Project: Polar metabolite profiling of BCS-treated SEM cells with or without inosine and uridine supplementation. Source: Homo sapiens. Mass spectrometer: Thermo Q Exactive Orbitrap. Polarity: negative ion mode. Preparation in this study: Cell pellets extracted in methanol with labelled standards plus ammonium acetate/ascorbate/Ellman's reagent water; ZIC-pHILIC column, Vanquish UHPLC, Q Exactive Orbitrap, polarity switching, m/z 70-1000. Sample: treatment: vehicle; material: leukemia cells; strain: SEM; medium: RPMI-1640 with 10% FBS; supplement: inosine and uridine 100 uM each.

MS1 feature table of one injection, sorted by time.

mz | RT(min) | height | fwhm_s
417.052 | 10.94 | 9.5e4 | 12
443.014 | 10.94 | 8.4e4 | 8
484.062 | 10.94 | 7.8e4 | 7
312.172 | 10.94 | 7.6e4 | 55
99.020 | 10.94 | 7.1e4 | 9
475.056 | 10.94 | 6.9e4 | 7
394.991 | 10.94 | 6.8e4 | 11
162.021 | 10.94 | 5.9e4 | 7
171.989 | 10.94 | 5.9e4 | 11
115.005 | 10.96 | 1.4e6 | 27
265.020 | 10.96 | 1.2e6 | 22
393.048 | 10.96 | 9.4e5 | 5
272.009 | 10.96 | 5.0e5 | 17
175.018 | 10.96 | 3.6e5 | 7
175.034 | 10.96 | 3.5e5 | 6
353.053 | 10.96 | 3.3e5 | 12
392.052 | 10.96 | 2.6e5 | 5
278.998 | 10.96 | 1.6e5 | 33
174.965 | 10.96 | 1.2e5 | 5
318.992 | 10.96 | 1.1e5 | 15
121.042 | 10.96 | 7.8e4 | 8
140.982 | 10.96 | 6.8e4 | 12
336.057 | 10.98 | 2.3e5 | 28
262.025 | 10.98 | 1.2e5 | 15
165.033 | 10.98 | 7.1e4 | 15
164.036 | 10.98 | 6.2e4 | 18
349.041 | 10.98 | 6.0e4 | 13
461.093 | 10.98 | 5.5e4 | 20
303.999 | 11.00 | 1.7e6 | 13
233.011 | 11.00 | 1.4e6 | 14
365.017 | 11.00 | 3.9e5 | 13
338.966 | 11.00 | 3.9e5 | 14
88.985 | 11.00 | 3.6e5 | 4
245.011 | 11.00 | 2.6e5 | 13
400.983 | 11.00 | 2.4e5 | 15
310.988 | 11.00 | 2.3e5 | 15
416.944 | 11.00 | 2.1e5 | 14
290.004 | 11.00 | 1.3e5 | 11
260.009 | 11.00 | 1.2e5 | 17
318.980 | 11.00 | 1.0e5 | 11
186.966 | 11.00 | 8.8e4 | 17
277.018 | 11.00 | 7.6e4 | 11
156.031 | 11.00 | 7.1e4 | 13
306.015 | 11.02 | 1.2e6 | 15
161.027 | 11.02 | 5.7e5 | 12
261.006 | 11.02 | 4.8e5 | 15
263.021 | 11.02 | 3.5e5 | 17
232.015 | 11.02 | 3.2e5 | 13
323.006 | 11.02 | 2.5e5 | 12
201.052 | 11.02 | 2.4e5 | 15
364.052 | 11.02 | 2.0e5 | 17
235.027 | 11.02 | 1.7e5 | 22
617.955 | 11.02 | 1.6e5 | 18
340.982 | 11.02 | 1.4e5 | 15
410.102 | 11.02 | 1.4e5 | 17
505.083 | 11.02 | 1.3e5 | 24
149.956 | 11.02 | 1.2e5 | 12
211.035 | 11.02 | 1.2e5 | 19
364.021 | 11.02 | 9.0e4 | 15
308.072 | 11.02 | 8.9e4 | 8
667.066 | 11.02 | 7.5e4 | 12
612.150 | 11.02 | 6.9e4 | 13
454.091 | 11.02 | 5.9e4 | 8
99.009 | 11.04 | 8.5e5 | 42
128.969 | 11.04 | 4.7e5 | 14
221.939 | 11.04 | 3.8e5 | 13
322.971 | 11.04 | 3.2e5 | 18
617.154 | 11.04 | 2.1e5 | 14
588.075 | 11.04 | 1.7e5 | 15
226.933 | 11.04 | 1.6e5 | 11
321.008 | 11.04 | 1.4e5 | 14
305.069 | 11.04 | 1.3e5 | 7
202.942 | 11.04 | 1.2e5 | 12
263.004 | 11.04 | 1.0e5 | 21
234.903 | 11.04 | 9.4e4 | 12
114.986 | 11.04 | 7.1e4 | 9
278.015 | 11.04 | 7.1e4 | 18
204.980 | 11.06 | 3.1e5 | 12
299.916 | 11.06 | 2.7e5 | 11
300.914 | 11.06 | 2.0e5 | 13
418.959 | 11.06 | 1.5e5 | 11
200.954 | 11.06 | 1.5e5 | 11
510.956 | 11.06 | 1.5e5 | 14
132.000 | 11.06 | 1.3e5 | 12
160.031 | 11.06 | 1.3e5 | 13
203.984 | 11.06 | 8.5e4 | 11
324.898 | 11.06 | 6.0e4 | 7
113.001 | 11.06 | 5.3e4 | 8
201.041 | 11.08 | 3.9e5 | 18
611.147 | 11.08 | 2.8e5 | 13
290.948 | 11.08 | 2.5e5 | 13
320.991 | 11.08 | 1.3e5 | 12
162.919 | 11.08 | 9.4e4 | 14
118.930 | 11.08 | 6.2e4 | 11
216.020 | 11.08 | 5.5e4 | 12
289.001 | 11.10 | 9.0e5 | 18
301.020 | 11.10 | 6.2e5 | 15
132.996 | 11.10 | 4.3e5 | 14
110.971 | 11.10 | 4.2e5 | 19
376.894 | 11.10 | 2.7e5 | 11
